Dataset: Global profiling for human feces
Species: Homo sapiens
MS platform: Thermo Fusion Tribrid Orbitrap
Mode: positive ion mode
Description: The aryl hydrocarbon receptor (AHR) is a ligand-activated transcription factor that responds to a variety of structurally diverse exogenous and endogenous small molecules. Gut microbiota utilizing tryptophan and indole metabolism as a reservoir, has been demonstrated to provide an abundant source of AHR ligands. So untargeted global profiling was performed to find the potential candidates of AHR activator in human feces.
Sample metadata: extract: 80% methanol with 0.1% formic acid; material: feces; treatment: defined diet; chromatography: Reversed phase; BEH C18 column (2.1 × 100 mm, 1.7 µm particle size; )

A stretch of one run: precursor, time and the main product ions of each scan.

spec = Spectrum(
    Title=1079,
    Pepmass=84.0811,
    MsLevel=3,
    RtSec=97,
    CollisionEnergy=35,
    masses=[84.0810, 56.0497, 55.0546, 67.0544, 69.0574, 64.9544],
    heights=[100, 84, 12, 8, 3, 3]
)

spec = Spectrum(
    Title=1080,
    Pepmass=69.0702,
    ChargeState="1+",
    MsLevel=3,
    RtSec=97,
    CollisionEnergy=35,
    masses=[51.7917, 61.7510, 64.0519, 60.5048, 55.9382, 53.0394, 52.7338, 53.6401, 66.9401, 57.1240, 58.3774, 59.2556, 57.5668, 66.0197],
    heights=[100, 94, 93, 92, 90, 87, 82, 80, 78, 72, 71, 70, 68, 66]
)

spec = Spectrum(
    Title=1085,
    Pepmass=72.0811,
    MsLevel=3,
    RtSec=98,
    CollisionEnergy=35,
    masses=[72.0810, 57.0576, 55.0547, 70.0651, 56.0500, 50.2242],
    heights=[100, 31, 22, 21, 11, 4]
)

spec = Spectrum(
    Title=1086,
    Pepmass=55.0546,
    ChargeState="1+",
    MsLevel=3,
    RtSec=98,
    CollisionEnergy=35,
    masses=[51.6819, 53.0878, 51.8035],
    heights=[100, 100, 97]
)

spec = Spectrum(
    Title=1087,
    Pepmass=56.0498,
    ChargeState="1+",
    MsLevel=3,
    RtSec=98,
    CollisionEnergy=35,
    masses=[56.0497, 52.2499, 52.8468, 50.5072, 52.8941, 53.2444, 50.2900],
    heights=[100, 66, 65, 64, 63, 62, 56]
)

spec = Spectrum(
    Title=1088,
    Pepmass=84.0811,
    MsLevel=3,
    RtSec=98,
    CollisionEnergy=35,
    masses=[84.0810, 56.0497, 82.0655, 55.0548, 67.0550],
    heights=[100, 48, 7, 6, 4]
)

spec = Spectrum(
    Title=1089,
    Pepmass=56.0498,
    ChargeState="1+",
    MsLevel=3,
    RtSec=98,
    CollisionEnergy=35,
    masses=[53.0930, 56.0496, 51.6636, 51.3543],
    heights=[100, 93, 92, 74]
)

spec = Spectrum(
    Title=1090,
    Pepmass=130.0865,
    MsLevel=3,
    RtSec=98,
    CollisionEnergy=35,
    masses=[84.0815, 93.7584, 52.1512, 123.9574],
    heights=[100, 99, 91, 86]
)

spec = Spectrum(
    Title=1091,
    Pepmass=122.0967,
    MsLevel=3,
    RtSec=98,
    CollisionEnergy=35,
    masses=[122.0964, 107.0737],
    heights=[100, 58]
)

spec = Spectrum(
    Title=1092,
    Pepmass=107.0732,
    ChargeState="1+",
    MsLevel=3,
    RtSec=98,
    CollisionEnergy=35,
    masses=[92.0496, 107.0730, 65.0394, 78.9649, 87.0865],
    heights=[100, 97, 11, 10, 9]
)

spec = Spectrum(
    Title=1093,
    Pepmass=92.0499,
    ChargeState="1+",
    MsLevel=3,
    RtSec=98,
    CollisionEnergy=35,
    masses=[65.0389, 57.6848, 59.5192, 51.0479, 65.8378, 64.1987, 69.2728, 64.3590, 76.8539, 60.1724, 74.4259, 62.7826, 85.9614, 65.8768, 77.9992, 51.8395, 57.4622, 69.2494],
    heights=[100, 42, 37, 37, 36, 35, 35, 35, 34, 34, 33, 32, 31, 31, 31, 31, 31, 30]
)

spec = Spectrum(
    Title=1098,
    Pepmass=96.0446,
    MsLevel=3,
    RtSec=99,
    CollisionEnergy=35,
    masses=[96.0445, 68.0497, 78.0339, 81.0501, 64.1551],
    heights=[100, 15, 4, 2, 2]
)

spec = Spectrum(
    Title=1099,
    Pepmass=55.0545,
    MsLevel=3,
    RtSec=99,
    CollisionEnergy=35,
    masses=[53.2807, 51.4230, 51.1892],
    heights=[100, 90, 87]
)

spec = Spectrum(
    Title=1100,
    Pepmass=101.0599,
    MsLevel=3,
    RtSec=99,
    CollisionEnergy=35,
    masses=[55.0545, 59.0497, 52.3210, 73.3126],
    heights=[100, 36, 22, 21]
)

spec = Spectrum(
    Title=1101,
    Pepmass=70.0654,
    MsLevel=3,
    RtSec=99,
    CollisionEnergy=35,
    masses=[70.0654, 58.7238, 63.6872, 56.1012, 59.5298],
    heights=[100, 5, 4, 4, 4]
)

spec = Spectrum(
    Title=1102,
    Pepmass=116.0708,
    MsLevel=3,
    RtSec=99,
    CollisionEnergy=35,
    masses=[59.2758, 63.3507, 79.8400, 83.4137, 76.1472],
    heights=[100, 88, 87, 85, 81]
)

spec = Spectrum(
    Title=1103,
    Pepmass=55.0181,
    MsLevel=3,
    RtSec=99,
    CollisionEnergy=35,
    masses=[54.1768, 54.6386],
    heights=[100, 96]
)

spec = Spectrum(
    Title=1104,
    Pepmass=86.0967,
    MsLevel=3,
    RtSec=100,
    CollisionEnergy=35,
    masses=[86.0968, 50.5026],
    heights=[100, 11]
)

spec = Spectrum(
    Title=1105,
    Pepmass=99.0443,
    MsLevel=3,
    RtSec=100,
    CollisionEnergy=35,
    masses=[70.1792],
    heights=[100]
)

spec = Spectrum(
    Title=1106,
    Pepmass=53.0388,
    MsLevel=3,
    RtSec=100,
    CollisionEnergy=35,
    masses=[53.2602],
    heights=[100]
)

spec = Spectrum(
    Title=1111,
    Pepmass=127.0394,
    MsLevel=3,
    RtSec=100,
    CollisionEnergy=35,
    masses=[127.0389, 53.0387, 109.0286, 55.0180, 87.6057, 81.0332],
    heights=[100, 10, 10, 3, 3, 3]
)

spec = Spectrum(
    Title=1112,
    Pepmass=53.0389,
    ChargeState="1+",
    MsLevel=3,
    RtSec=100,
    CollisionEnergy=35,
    masses=[53.0391, 51.0230],
    heights=[100, 92]
)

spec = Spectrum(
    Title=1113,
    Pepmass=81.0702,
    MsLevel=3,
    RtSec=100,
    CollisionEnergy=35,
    masses=[53.0388, 79.0544, 81.0704, 61.3046],
    heights=[100, 65, 60, 21]
)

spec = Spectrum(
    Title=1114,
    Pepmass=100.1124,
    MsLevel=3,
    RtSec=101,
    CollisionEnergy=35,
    masses=[71.0733, 58.0653, 100.1125, 70.0657, 56.0498, 69.0701],
    heights=[100, 50, 49, 40, 34, 30]
)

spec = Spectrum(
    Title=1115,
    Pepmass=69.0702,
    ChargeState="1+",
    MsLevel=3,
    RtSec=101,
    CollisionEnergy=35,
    masses=[53.3905, 63.1293],
    heights=[100, 93]
)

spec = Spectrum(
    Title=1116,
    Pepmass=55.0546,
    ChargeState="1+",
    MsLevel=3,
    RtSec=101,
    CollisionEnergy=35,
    masses=[51.9412, 53.2814, 52.6997],
    heights=[100, 84, 82]
)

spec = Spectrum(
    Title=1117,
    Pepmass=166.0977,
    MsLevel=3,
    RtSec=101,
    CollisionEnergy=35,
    masses=[166.0984, 97.0763, 70.0654, 83.5249, 122.0654],
    heights=[100, 29, 24, 12, 11]
)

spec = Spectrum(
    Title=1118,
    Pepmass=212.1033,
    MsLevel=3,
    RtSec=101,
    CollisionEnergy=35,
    masses=[166.0983, 178.2669, 212.1046, 148.1718, 128.7721, 194.6396, 138.7007, 72.0429, 172.8861, 126.0885, 67.4844],
    heights=[100, 43, 30, 24, 20, 18, 18, 17, 16, 16, 15]
)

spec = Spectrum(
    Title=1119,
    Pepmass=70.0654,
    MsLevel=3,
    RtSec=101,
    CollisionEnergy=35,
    masses=[69.4154],
    heights=[100]
)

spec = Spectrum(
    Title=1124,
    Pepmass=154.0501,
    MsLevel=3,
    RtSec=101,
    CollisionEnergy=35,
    masses=[136.0395, 154.0501, 92.0501, 95.0860, 108.0455, 148.1868, 80.0490, 148.1617, 51.2880, 75.9444, 56.5890],
    heights=[100, 88, 55, 25, 13, 12, 12, 9, 8, 8, 7]
)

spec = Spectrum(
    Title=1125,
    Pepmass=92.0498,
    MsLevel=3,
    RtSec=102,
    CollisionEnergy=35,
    masses=[92.0498, 84.4630],
    heights=[100, 14]
)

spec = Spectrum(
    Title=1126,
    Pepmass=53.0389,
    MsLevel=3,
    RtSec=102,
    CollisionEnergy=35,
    masses=[51.0689, 51.0230, 51.2553, 51.4267],
    heights=[100, 84, 83, 80]
)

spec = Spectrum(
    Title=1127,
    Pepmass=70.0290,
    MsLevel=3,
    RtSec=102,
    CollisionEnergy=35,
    masses=[70.0290, 50.5298, 54.5821],
    heights=[100, 49, 48]
)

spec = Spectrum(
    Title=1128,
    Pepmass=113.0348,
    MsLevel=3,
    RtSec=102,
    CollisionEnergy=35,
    masses=[72.5162, 50.4024, 54.1656, 92.2926],
    heights=[100, 95, 90, 87]
)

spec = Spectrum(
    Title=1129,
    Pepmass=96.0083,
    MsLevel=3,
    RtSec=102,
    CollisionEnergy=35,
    masses=[96.0093, 68.0132, 66.6276, 50.7876],
    heights=[100, 90, 79, 71]
)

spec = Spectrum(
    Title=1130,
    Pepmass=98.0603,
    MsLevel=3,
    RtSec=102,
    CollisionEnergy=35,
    masses=[70.0655, 69.0337, 68.0504, 98.0607],
    heights=[100, 85, 11, 11]
)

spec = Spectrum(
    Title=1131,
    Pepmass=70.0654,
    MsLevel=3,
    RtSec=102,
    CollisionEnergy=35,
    masses=[70.0653, 59.2020],
    heights=[100, 10]
)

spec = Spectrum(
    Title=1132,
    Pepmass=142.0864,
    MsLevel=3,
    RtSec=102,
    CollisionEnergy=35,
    masses=[98.0603, 142.0869, 114.2839, 70.0656, 73.6382],
    heights=[100, 99, 46, 42, 36]
)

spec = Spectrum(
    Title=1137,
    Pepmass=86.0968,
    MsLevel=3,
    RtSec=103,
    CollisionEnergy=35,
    masses=[86.0960, 62.9394, 58.7149, 52.8854, 64.3197, 84.4238, 55.9518, 54.7181, 67.8056, 69.3802, 51.4404, 77.5853, 79.4314, 76.3158],
    heights=[100, 86, 86, 85, 82, 81, 81, 77, 75, 73, 72, 71, 69, 67]
)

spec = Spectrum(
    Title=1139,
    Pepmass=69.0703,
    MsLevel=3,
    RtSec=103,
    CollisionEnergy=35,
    masses=[62.8311, 52.2813, 58.1396, 64.9307, 59.4688, 50.3352, 62.2415, 64.1177, 63.0433, 56.1069],
    heights=[100, 96, 94, 91, 91, 91, 83, 81, 81, 76]
)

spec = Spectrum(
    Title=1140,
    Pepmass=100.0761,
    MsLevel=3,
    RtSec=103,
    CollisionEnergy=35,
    masses=[100.0759, 56.0497, 82.0654, 55.0544, 76.5630, 51.4031],
    heights=[100, 47, 9, 8, 8, 7]
)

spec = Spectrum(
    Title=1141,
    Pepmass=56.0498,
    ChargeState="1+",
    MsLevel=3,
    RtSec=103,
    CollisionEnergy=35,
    masses=[56.0499, 50.4382],
    heights=[100, 24]
)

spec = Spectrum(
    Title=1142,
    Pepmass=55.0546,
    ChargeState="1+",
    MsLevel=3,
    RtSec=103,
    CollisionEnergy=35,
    masses=[52.1974, 53.1848, 52.5998, 53.4042],
    heights=[100, 78, 73, 71]
)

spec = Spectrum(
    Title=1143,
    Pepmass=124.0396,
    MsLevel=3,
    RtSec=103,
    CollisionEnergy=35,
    masses=[124.0396, 80.0496, 78.0340, 96.0450, 91.1937],
    heights=[100, 48, 30, 13, 5]
)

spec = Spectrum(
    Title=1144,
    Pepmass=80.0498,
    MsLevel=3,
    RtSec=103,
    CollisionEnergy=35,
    masses=[80.0497, 53.0388],
    heights=[100, 18]
)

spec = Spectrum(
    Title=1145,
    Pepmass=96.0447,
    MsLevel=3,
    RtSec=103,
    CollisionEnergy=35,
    masses=[96.0446, 78.0341, 68.0498, 85.0085, 82.1646, 57.1984],
    heights=[100, 15, 9, 4, 3, 3]
)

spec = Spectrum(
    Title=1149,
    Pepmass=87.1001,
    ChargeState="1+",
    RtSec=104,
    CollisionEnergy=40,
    masses=[87.0999, 59.0495, 73.8749],
    heights=[100, 33, 20]
)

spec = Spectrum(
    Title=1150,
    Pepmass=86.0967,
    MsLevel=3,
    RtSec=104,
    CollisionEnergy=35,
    masses=[86.0973, 72.7922],
    heights=[100, 97]
)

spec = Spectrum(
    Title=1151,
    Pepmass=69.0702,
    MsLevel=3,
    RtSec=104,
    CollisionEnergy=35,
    masses=[57.4907, 52.0822, 66.1122, 50.8748, 52.6509, 59.6894, 62.1007, 56.8359, 66.7048, 65.4859, 52.3624, 53.1961, 56.2427, 64.9848, 57.1795, 65.6592, 66.5434],
    heights=[100, 96, 92, 84, 83, 82, 79, 78, 78, 76, 76, 76, 75, 75, 75, 74, 71]
)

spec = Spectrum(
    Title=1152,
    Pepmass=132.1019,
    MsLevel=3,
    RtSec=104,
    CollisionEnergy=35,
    masses=[58.4286, 55.9678, 126.1941, 110.7780, 75.4898, 72.1254, 51.1082, 75.2918, 82.9760, 70.9765, 115.6759, 61.1553, 57.9583, 82.7514, 54.4816, 83.1395, 90.2278, 94.2162],
    heights=[100, 98, 98, 96, 93, 91, 91, 91, 91, 89, 88, 87, 87, 86, 85, 85, 84, 84]
)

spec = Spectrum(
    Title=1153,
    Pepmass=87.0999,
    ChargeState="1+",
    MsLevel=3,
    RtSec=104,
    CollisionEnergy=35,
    masses=[71.9003, 74.7065, 67.5970, 70.2927, 60.8565, 84.3067, 57.6127, 66.2742, 76.3456, 82.5452, 51.4556, 55.7292, 56.7236, 75.1886, 52.0310, 56.7736, 73.7182, 58.5494],
    heights=[100, 93, 91, 90, 86, 85, 84, 83, 81, 80, 78, 78, 77, 77, 76, 76, 74, 74]
)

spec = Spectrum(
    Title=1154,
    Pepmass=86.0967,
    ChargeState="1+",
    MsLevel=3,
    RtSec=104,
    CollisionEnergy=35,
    masses=[82.7463, 51.7794, 61.4173, 68.9158, 52.4713, 65.6830, 50.3953, 67.6852, 76.5195, 54.9031, 56.9536, 66.4541, 76.1911, 76.3871, 51.8001, 73.4749, 67.6189, 60.6072],
    heights=[100, 98, 96, 91, 90, 87, 85, 85, 85, 84, 83, 82, 81, 81, 81, 79, 77, 74]
)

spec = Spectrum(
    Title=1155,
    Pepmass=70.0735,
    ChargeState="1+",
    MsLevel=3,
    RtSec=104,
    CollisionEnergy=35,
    masses=[56.4478, 65.1351],
    heights=[100, 98]
)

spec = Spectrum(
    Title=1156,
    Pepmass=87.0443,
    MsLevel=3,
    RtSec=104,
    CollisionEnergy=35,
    masses=[82.2412, 60.3630, 64.0559, 68.7139, 70.4654, 57.4476, 64.7658, 83.3392, 77.7299, 70.5597, 82.3266, 66.4726, 65.6747, 62.5071, 77.2737, 57.5922, 58.1712, 51.9022],
    heights=[100, 99, 99, 97, 97, 95, 95, 93, 92, 91, 87, 86, 86, 86, 85, 85, 84, 79]
)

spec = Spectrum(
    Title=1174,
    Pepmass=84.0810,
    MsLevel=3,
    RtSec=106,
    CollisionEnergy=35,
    masses=[84.0810, 56.0497, 82.0650, 55.0547, 67.0547, 69.0575, 73.1617],
    heights=[100, 42, 9, 6, 3, 2, 2]
)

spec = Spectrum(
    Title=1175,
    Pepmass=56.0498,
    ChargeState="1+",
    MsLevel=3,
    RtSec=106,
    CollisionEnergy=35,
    masses=[50.2149],
    heights=[100]
)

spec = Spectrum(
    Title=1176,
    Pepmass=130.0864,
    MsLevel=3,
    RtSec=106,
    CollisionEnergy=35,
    masses=[81.7016],
    heights=[100]
)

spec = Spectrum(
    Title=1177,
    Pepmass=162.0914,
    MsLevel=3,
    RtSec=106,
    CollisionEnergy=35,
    masses=[145.0658, 162.0915, 160.0766, 117.0701, 66.9521],
    heights=[100, 72, 43, 32, 19]
)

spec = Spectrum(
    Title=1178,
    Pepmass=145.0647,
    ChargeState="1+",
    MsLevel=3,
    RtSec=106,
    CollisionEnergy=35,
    masses=[145.0648, 117.0702, 115.0541, 91.0541, 127.0550, 95.3796],
    heights=[100, 61, 28, 22, 20, 14]
)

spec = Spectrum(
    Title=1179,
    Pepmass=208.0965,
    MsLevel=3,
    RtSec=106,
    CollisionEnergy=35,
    masses=[178.2784, 148.1755, 208.0966],
    heights=[100, 83, 46]
)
